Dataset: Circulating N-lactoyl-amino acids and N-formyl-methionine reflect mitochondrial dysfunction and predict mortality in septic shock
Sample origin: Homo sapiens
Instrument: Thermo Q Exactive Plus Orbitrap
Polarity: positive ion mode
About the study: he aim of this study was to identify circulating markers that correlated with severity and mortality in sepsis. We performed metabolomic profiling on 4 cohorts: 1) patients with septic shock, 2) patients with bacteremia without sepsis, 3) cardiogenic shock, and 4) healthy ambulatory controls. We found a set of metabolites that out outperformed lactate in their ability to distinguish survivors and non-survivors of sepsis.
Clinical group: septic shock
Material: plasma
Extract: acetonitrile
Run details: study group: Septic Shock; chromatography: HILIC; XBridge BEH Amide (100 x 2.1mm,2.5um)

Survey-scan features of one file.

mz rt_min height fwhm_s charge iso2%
195.639 1.50 1.9e5 6 - -
92.955 1.50 1.8e5 7 - -
402.225 1.50 9.8e4 5 - -
87.286 1.52 1.1e6 7 - -
89.615 1.52 4.0e5 6 - -
793.557 1.52 3.9e5 8 - -
184.068 1.52 3.3e5 13 - -
86.726 1.52 2.5e5 6 - -
85.841 1.52 1.8e5 7 - -
878.698 1.52 1.3e5 16 - -
140.011 1.52 1.2e5 9 - -
82.506 1.52 1.1e5 5 - -
394.222 1.54 1.0e6 6 1 -
764.522 1.54 9.4e5 7 1 -
294.116 1.54 7.7e5 7 1 -
98.984 1.54 6.2e5 9 - -
754.539 1.54 5.2e5 7 1 -
84.060 1.54 4.4e5 5 - -
752.558 1.54 4.2e5 8 1 -
724.526 1.54 4.1e5 7 - -
90.289 1.54 2.0e5 8 - -
71.072 1.54 1.2e5 7 - -
768.553 1.56 1.3e6 7 1 -
718.574 1.56 8.3e5 6 1 -
740.523 1.56 7.7e5 7 1 -
125.000 1.56 7.2e5 8 - -
431.315 1.56 6.9e5 7 - -
84.730 1.56 6.3e5 8 - -
189.639 1.56 4.9e5 7 2 -
742.537 1.56 4.6e5 6 1 -
798.630 1.56 4.5e5 9 - -
81.393 1.56 3.8e5 6 - -
351.137 1.56 3.8e5 7 - -
211.144 1.56 3.7e5 8 - -
716.558 1.56 2.6e5 8 1 -
796.524 1.56 2.3e5 7 - -
757.869 1.56 1.8e5 6 - -
189.890 1.56 1.7e5 8 - -
82.730 1.56 1.1e5 5 - -
195.088 1.58 1.4e6 6 - -
706.538 1.58 1.1e6 6 1 -
716.522 1.58 1.0e6 6 1 -
772.619 1.58 8.3e5 10 1 -
159.102 1.58 7.6e5 6 - -
193.143 1.58 5.6e5 6 - -
130.065 1.58 5.3e5 9 - -
718.537 1.58 5.3e5 6 1 -
194.139 1.58 5.2e5 5 - -
87.622 1.58 4.6e5 8 - -
720.588 1.58 4.1e5 6 1 -
798.566 1.58 4.0e5 5 - -
720.553 1.58 4.0e5 6 - -
177.112 1.58 2.9e5 9 - -
800.615 1.58 2.9e5 10 - -
772.548 1.58 2.6e5 6 - -
225.112 1.58 2.4e5 5 - -
81.617 1.58 1.9e5 5 - -
800.577 1.58 1.9e5 5 - -
196.144 1.58 1.1e5 7 - -
313.237 1.60 9.6e5 5 1 -
776.579 1.60 9.4e5 5 1 -
760.642 1.60 7.2e5 7 - -
431.204 1.60 6.9e5 4 - -
315.253 1.60 5.6e5 6 - -
332.279 1.60 4.3e5 6 - -
466.299 1.60 4.0e5 5 - -
330.264 1.60 3.6e5 4 - -
581.292 1.60 3.4e5 6 - -
182.081 1.60 2.9e5 15 - -
815.632 1.60 2.9e5 12 - -
86.096 1.60 2.6e5 13 - -
143.107 1.60 2.4e5 5 - -
281.247 1.60 2.4e5 5 - -
334.295 1.60 2.3e5 4 - -
455.182 1.60 2.1e5 7 - -
152.070 1.60 1.9e5 8 - -
396.311 1.62 1.3e6 5 1 -
785.649 1.62 1.2e6 5 1 -
757.622 1.62 9.8e5 5 - -
727.574 1.62 9.3e5 5 - -
135.102 1.62 8.4e5 12 - -
809.650 1.62 7.7e5 6 1 -
816.621 1.62 6.8e5 9 1 -
904.590 1.62 6.7e5 5 1 -
295.227 1.62 4.6e5 6 - -
78.285 1.62 4.4e5 4 - -
717.588 1.62 3.7e5 5 - -
627.535 1.62 3.5e5 5 - -
799.668 1.62 3.0e5 6 1 -
84.505 1.62 2.8e5 7 - -
414.358 1.62 2.7e5 4 - -
755.606 1.62 2.7e5 4 - -
149.023 1.62 2.7e5 190 - -
199.108 1.62 2.2e5 7 - -
386.326 1.62 2.2e5 4 - -
464.283 1.62 2.2e5 8 - -
589.301 1.62 2.1e5 5 - -
301.141 1.62 2.0e5 5 - -
167.107 1.62 2.0e5 7 - -
216.159 1.62 1.8e5 6 - -
725.557 1.62 1.7e5 5 - -
185.117 1.62 1.7e5 6 - -
300.134 1.62 1.6e5 26 - -
540.498 1.62 1.3e5 6 - -
90.091 1.62 1.3e5 60 - -
743.606 1.62 1.0e5 7 - -
92.037 1.62 9.5e4 15 - -
447.310 1.62 8.9e4 9 - -
394.295 1.64 9.0e5 5 - -
157.083 1.64 6.7e5 7 - -
316.111 1.64 6.0e5 6 1 -
152.128 1.64 4.9e5 7 - -
117.091 1.64 3.3e5 11 - -
125.071 1.64 2.9e5 11 - -
844.653 1.64 2.2e5 19 1 -
480.345 1.66 1.2e6 6 1 -
550.387 1.66 6.2e5 5 - -
572.371 1.66 5.6e5 7 1 -
392.279 1.66 4.0e5 6 - -
818.638 1.66 3.8e5 14 1 -
365.232 1.66 3.4e5 5 - -
156.102 1.66 3.2e5 14 - -
285.124 1.66 2.6e5 26 - -
538.386 1.66 2.0e5 4 - -
466.329 1.66 1.9e5 5 - -
164.071 1.66 1.3e5 13 - -
570.356 1.68 1.3e6 6 1 -
583.255 1.68 9.6e5 6 1 -
158.118 1.68 9.3e5 17 - -
299.139 1.68 8.6e5 6 1 -
358.295 1.68 8.1e5 5 - -
179.128 1.68 5.5e5 14 - -
548.372 1.68 4.5e5 5 1 -
382.295 1.68 2.1e5 5 - -
464.313 1.68 1.8e5 4 - -
536.371 1.68 1.7e5 6 - -
204.087 1.68 1.6e5 4 - -
602.300 1.68 1.5e5 5 - -
283.108 1.68 1.5e5 10 - -
192.105 1.68 1.3e5 12 - -
356.279 1.70 1.1e6 6 1 -
580.409 1.70 4.9e5 5 - -
510.392 1.70 3.8e5 4 - -
438.298 1.70 3.3e5 5 - -
582.424 1.70 2.7e5 6 - -
508.376 1.72 1.1e6 6 1 -
80.049 1.72 8.8e5 27 - -
366.264 1.72 8.7e5 5 - -
542.322 1.72 6.5e5 6 1 -
528.310 1.72 4.6e5 5 - -
302.215 1.72 4.1e5 5 - -
104.107 1.72 3.4e5 6 - -
578.392 1.72 3.4e5 5 - -
508.340 1.72 2.6e5 6 - -
558.295 1.72 7.9e4 5 - -
104.105 1.72 7.4e4 6 - -
554.393 1.74 9.4e5 5 1 -
991.672 1.74 5.7e5 5 1 -
534.295 1.74 2.4e5 6 - -
478.328 1.74 2.2e5 10 - -
442.353 1.74 2.1e5 5 - -
124.083 1.74 1.7e5 5 - -
364.248 1.74 6.6e4 6 - -
482.360 1.76 1.1e6 6 1 -
416.316 1.76 8.9e5 5 1 -
184.060 1.76 5.2e5 11 - -
86.096 1.76 2.4e5 10 - -
200.997 1.76 2.2e5 59 - -
504.308 1.76 1.8e5 6 - -
896.770 1.76 1.3e5 20 1 -
440.337 1.76 1.3e5 7 - -
787.663 1.76 1.1e5 13 - -
111.092 1.76 7.0e4 8 - -
850.668 1.76 6.2e4 6 - -
330.264 1.78 4.1e5 8 - -
873.773 1.78 1.3e5 29 - -
132.102 1.78 1.2e5 13 - -
899.788 1.78 1.1e5 20 - -
233.092 1.78 9.2e4 14 - -
159.121 1.78 8.2e4 11 - -
366.236 1.78 6.5e4 5 - -
728.578 1.78 5.6e4 7 - -
195.113 1.80 2.0e5 8 - -
154.086 1.80 1.6e5 14 - -
201.044 1.80 1.5e5 7 - -
213.102 1.80 1.3e5 8 - -
500.276 1.80 1.2e5 8 - -
75.100 1.80 7.9e4 29 - -
168.102 1.80 6.2e4 8 - -
294.155 1.82 1.0e6 11 1 -
144.102 1.82 9.2e5 10 1 -
454.293 1.82 8.3e5 7 1 -
157.050 1.82 8.1e5 12 1 -
181.072 1.82 7.7e5 8 1 -
137.071 1.82 7.3e5 30 1 -
266.123 1.82 5.9e5 17 1 -
468.308 1.82 5.9e5 7 1 -
185.044 1.82 5.5e5 14 - -
203.091 1.82 4.8e5 11 1 27
203.055 1.82 4.6e5 8 - -
139.003 1.82 4.2e5 8 - -
218.092 1.82 4.0e5 14 1 -
874.785 1.82 2.7e5 31 - -
111.008 1.82 2.1e5 8 - -
175.060 1.82 2.1e5 12 - -
725.556 1.82 1.3e5 16 1 -
141.102 1.82 1.3e5 11 - -
111.055 1.82 1.3e5 8 - -
627.534 1.82 1.1e5 5 - -
268.100 1.82 9.0e4 7 - -
102.055 1.82 9.0e4 11 - -
591.318 1.82 7.9e4 17 - -
377.175 1.82 7.0e4 18 - -
196.097 1.82 6.7e4 16 - -
279.159 1.82 6.1e4 90 - -
715.574 1.82 5.6e4 7 - -
170.071 1.82 5.2e4 10 - -
124.076 1.82 5.2e4 13 - -
924.800 1.82 5.2e4 17 - -
400.342 1.84 1.3e6 6 1 -
271.079 1.84 9.5e5 13 1 -
339.201 1.84 6.6e5 16 1 -
398.326 1.84 6.4e5 6 - -
378.112 1.84 2.5e5 14 - -
287.053 1.84 2.2e5 11 - -
422.326 1.84 2.1e5 5 - -
673.528 1.84 1.8e5 6 - -
904.591 1.84 1.8e5 6 - -
872.769 1.84 1.7e5 32 - -
146.060 1.84 1.6e5 16 - -
145.076 1.84 1.3e5 17 - -
115.039 1.84 1.1e5 19 - -
563.199 1.84 1.1e5 7 - -
187.144 1.84 9.3e4 14 - -
161.071 1.84 8.5e4 8 - -
476.276 1.84 8.4e4 7 - -
677.550 1.84 8.3e4 13 - -
386.326 1.84 6.8e4 5 - -
723.540 1.84 6.3e4 13 - -
915.811 1.84 5.9e4 32 - -
155.107 1.84 5.7e4 13 - -
333.075 1.84 5.6e4 5 - -
565.197 1.84 5.5e4 8 - -
361.183 1.86 9.8e5 12 1 -
86.060 1.86 5.4e5 10 - -
192.159 1.86 4.1e5 12 - -
372.311 1.86 4.0e5 12 1 -
397.160 1.86 3.6e5 12 - -
396.311 1.86 3.0e5 8 1 -
375.178 1.86 2.0e5 14 - -
199.144 1.86 1.5e5 11 - -
88.039 1.86 1.2e5 10 - -
384.259 1.86 1.2e5 13 - -
356.228 1.86 1.1e5 14 - -
298.155 1.86 1.1e5 14 - -
115.087 1.86 7.4e4 6 - -
392.278 1.88 1.1e5 11 - -
70.029 1.88 1.0e5 12 - -
395.298 1.88 6.6e4 5 - -
139.087 1.88 5.9e4 14 - -
283.026 1.88 5.5e4 7 - -
246.068 1.90 5.2e5 13 - -
227.059 1.90 2.4e5 12 - -
399.156 1.90 1.1e5 14 - -
125.004 1.90 8.4e4 13 - -
330.246 1.90 8.2e4 17 - -
89.071 1.90 6.5e4 8 - -
115.050 1.90 6.4e4 39 - -
126.012 1.92 9.9e5 13 1 -
267.052 1.92 3.6e5 11 - -
358.295 1.92 2.1e5 11 1 -
900.800 1.92 1.9e5 32 1 -
198.033 1.92 1.5e5 12 - -
190.090 1.92 1.2e5 12 - -
155.082 1.92 1.1e5 11 - -
183.113 1.92 5.5e4 20 - -
123.059 1.92 5.4e4 5 - -
173.071 1.94 4.7e5 25 - -
432.280 1.94 2.8e5 17 - -
303.123 1.94 2.6e5 12 - -
898.785 1.94 1.6e5 31 - -
902.815 1.94 1.5e5 33 1 -
875.789 1.94 1.4e5 42 - -
178.090 1.94 1.2e5 11 - -
174.079 1.94 1.0e5 22 - -
157.076 1.94 7.6e4 14 - -
213.098 1.94 7.1e4 10 - -
127.087 1.94 5.8e4 17 - -
175.087 1.96 1.4e6 12 1 -
300.202 1.96 9.7e5 13 1 -
199.001 1.96 4.8e5 58 - -
348.101 1.96 3.3e5 19 1 -
212.149 1.96 3.2e5 11 - -
240.181 1.96 3.0e5 12 - -
217.105 1.96 2.5e5 11 - -
83.060 1.96 2.0e5 98 - -
284.207 1.96 1.7e5 12 - -
133.101 1.96 1.4e5 14 - -
158.060 1.96 1.3e5 28 - -
327.201 1.96 1.2e5 15 - -
877.804 1.96 9.0e4 32 - -
132.044 1.96 9.0e4 18 - -
177.112 1.96 8.6e4 12 - -
124.052 1.96 7.4e4 10 - -
328.232 1.96 7.3e4 13 - -
140.070 1.96 7.2e4 17 - -
184.170 1.96 7.1e4 7 - -
261.131 1.96 6.7e4 12 - -
233.079 1.96 6.4e4 11 - -
263.128 1.96 6.2e4 20 - -
215.110 1.96 6.1e4 7 - -
185.116 1.96 5.9e4 11 - -
206.067 1.96 5.5e4 14 - -
321.217 1.96 5.4e4 18 - -
167.107 1.96 5.2e4 15 - -
344.228 1.98 9.3e5 14 1 -
256.175 1.98 8.4e5 13 1 -
283.175 1.98 3.9e5 13 1 -
133.086 1.98 2.1e5 13 - -
185.118 1.98 1.2e5 14 - -
148.039 2.00 1.2e5 45 - -
172.097 2.00 8.9e4 29 - -
227.175 2.00 6.5e4 11 - -
89.060 2.02 1.8e5 12 - -
266.173 2.02 1.4e5 20 - -
174.112 2.04 2.6e5 25 - -
258.066 2.04 1.4e5 13 - -
298.097 2.04 1.3e5 14 - -
196.154 2.04 9.6e4 9 - -
415.113 2.04 5.9e4 31 - -
151.097 2.06 1.3e6 11 1 -
244.191 2.06 1.3e6 20 1 -
243.182 2.06 1.2e6 13 1 -
226.180 2.06 1.1e6 20 1 -
125.107 2.06 8.6e5 13 1 -
388.254 2.06 5.8e5 15 1 -
230.186 2.06 3.8e5 12 1 -
168.123 2.06 3.3e5 11 - -
165.066 2.06 3.1e5 11 - -
186.126 2.06 2.2e5 13 - -
173.078 2.06 2.0e5 9 - -
302.244 2.06 1.4e5 17 - -
458.326 2.06 1.3e5 29 1 -
223.084 2.06 1.3e5 13 - -
627.534 2.06 1.1e5 7 - -
258.218 2.06 9.4e4 14 - -
337.142 2.06 8.6e4 48 - -
905.594 2.06 8.0e4 9 - -
227.139 2.06 7.3e4 20 - -
433.284 2.06 6.8e4 12 - -
344.270 2.06 6.4e4 18 - -
129.052 2.06 6.3e4 9 - -
168.066 2.06 6.3e4 10 - -
167.118 2.06 6.0e4 8 - -
212.118 2.08 1.0e6 18 1 -
207.110 2.08 7.6e5 12 1 -
261.065 2.08 7.1e5 38 1 -
143.118 2.08 4.5e5 12 - -
289.248 2.08 2.4e5 18 - -
302.215 2.08 2.3e5 26 - -
399.139 2.08 1.8e5 33 - -
476.306 2.08 1.5e5 15 - -
98.060 2.08 1.2e5 18 - -
79.021 2.08 1.2e5 9 - -
305.186 2.08 1.1e5 34 - -
371.163 2.08 1.0e5 17 - -
333.144 2.08 5.8e4 19 - -
928.831 2.08 5.7e4 20 - -
300.090 2.10 8.3e4 23 - -
440.337 2.10 6.8e4 22 - -
926.815 2.10 6.6e4 27 - -
314.148 2.10 6.5e4 23 - -
243.134 2.10 5.9e4 45 - -
173.129 2.12 2.1e5 12 - -
245.050 2.12 2.0e5 37 - -
566.322 2.12 1.4e5 27 - -
481.348 2.12 8.2e4 23 - -
551.390 2.12 5.9e4 8 - -
438.321 2.12 5.8e4 14 - -
250.093 2.12 5.6e4 7 - -
429.073 2.13 1.1e6 21 - -
244.058 2.13 3.9e5 34 - -
377.157 2.13 3.1e5 26 1 -
393.131 2.13 2.6e5 28 - -
876.799 2.13 1.5e5 37 - -
352.259 2.13 1.5e5 15 - -
385.083 2.13 1.2e5 21 - -
376.142 2.13 1.0e5 19 - -
400.233 2.13 1.0e5 12 - -
431.068 2.13 9.1e4 21 - -
590.322 2.13 7.8e4 22 - -
442.353 2.13 7.7e4 24 - -
574.317 2.13 6.9e4 27 - -
386.075 2.13 6.3e4 19 - -
527.380 2.13 5.8e4 27 - -
179.143 2.15 7.2e4 27 - -
182.118 2.15 6.4e4 16 - -
230.085 2.15 6.0e4 5 - -
75.055 2.17 2.1e5 24 - -
149.063 2.17 6.9e4 7 - -
